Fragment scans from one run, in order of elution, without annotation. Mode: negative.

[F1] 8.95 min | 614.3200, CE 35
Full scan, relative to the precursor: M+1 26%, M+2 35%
> 578.474 = 100.0
> 568.404 = 28.1

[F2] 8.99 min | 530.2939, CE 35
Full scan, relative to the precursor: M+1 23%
> 513.398 = 6.4
> 512.359 = 21.4
> 385.277 = 2.1
> 384.315 = 3.6
> 274.199 = 2.4
> 273.156 = 7.3
> 257.138 = 14.1
> 256.134 = 100.0
> 239.172 = 3.4
> 238.149 = 32.0
> 212.208 = 9.5

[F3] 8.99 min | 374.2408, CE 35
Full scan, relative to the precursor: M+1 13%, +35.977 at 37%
> 356.284 = 2.2
> 330.335 = 100.0
> 286.272 = 2.5
> 228.211 = 5.9
> 145.079 = 9.3

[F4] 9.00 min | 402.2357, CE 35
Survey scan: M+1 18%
> 384.348 = 100.0
> 256.188 = 84.1
> 238.057 = 19.9
> 145.050 = 4.4
> 127.981 = 12.1

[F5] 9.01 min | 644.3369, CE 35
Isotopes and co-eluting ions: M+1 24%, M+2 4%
> 628.392 = 28.1
> 627.340 = 100.0
> 626.393 = 96.8
> 611.561 = 2.5
> 610.501 = 9.3
> 609.286 = 9.0
> 599.002 = 2.4
> 555.618 = 2.2
> 555.012 = 4.4
> 530.383 = 22.1
> 529.435 = 39.7
> 513.469 = 11.7
> 512.443 = 18.7
> 500.522 = 3.7
> 469.355 = 2.3
> 468.305 = 3.9
> 371.275 = 12.2
> 370.244 = 27.3
> 353.255 = 3.3
> 352.192 = 8.5
> 256.207 = 11.8
> 255.122 = 30.1
> 238.134 = 4.4
> 237.210 = 6.8
> 223.941 = 2.3

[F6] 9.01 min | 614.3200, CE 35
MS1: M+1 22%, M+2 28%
> 595.372 = 2.2
> 578.483 = 100.0
> 572.936 = 2.5
> 568.380 = 31.9
> 550.407 = 2.7

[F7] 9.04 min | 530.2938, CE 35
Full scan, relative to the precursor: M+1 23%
> 513.408 = 6.2
> 512.353 = 23.4
> 384.169 = 3.8
> 274.276 = 2.1
> 273.204 = 7.1
> 257.199 = 14.2
> 256.124 = 100.0
> 239.146 = 3.5
> 238.160 = 28.1
> 213.246 = 2.1
> 212.180 = 8.3

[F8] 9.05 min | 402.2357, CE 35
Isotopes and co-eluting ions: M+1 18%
> 384.282 = 100.0
> 340.361 = 2.6
> 256.172 = 96.7
> 238.126 = 18.9
> 145.096 = 4.6
> 127.911 = 13.9

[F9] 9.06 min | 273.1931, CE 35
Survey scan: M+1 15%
> 255.273 = 2.9
> 229.219 = 100.0
> 145.069 = 44.0

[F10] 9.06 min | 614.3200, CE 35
> 578.456 = 100.0
> 570.180 = 2.2
> 568.320 = 49.3
> 550.471 = 3.8

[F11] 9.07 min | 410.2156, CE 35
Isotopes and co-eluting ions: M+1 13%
> 392.358 = 28.9
> 375.274 = 2.8
> 374.288 = 18.8
> 372.217 = 3.8
> 366.360 = 11.0
> 364.253 = 2.1
> 264.195 = 100.0
> 256.279 = 15.6
> 246.162 = 10.4
> 220.210 = 42.6
> 153.149 = 2.6
> 145.009 = 9.1
> 136.059 = 4.9
> 126.904 = 31.3

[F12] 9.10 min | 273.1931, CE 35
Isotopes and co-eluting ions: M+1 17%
> 255.083 = 3.0
> 229.207 = 100.0
> 145.056 = 39.5

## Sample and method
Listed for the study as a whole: food metagenome, blank sample
MS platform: LTQ-FT (Thermo Fisher Scientific)
Sample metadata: food: Cheeses (processed); organism: food metagenome
Data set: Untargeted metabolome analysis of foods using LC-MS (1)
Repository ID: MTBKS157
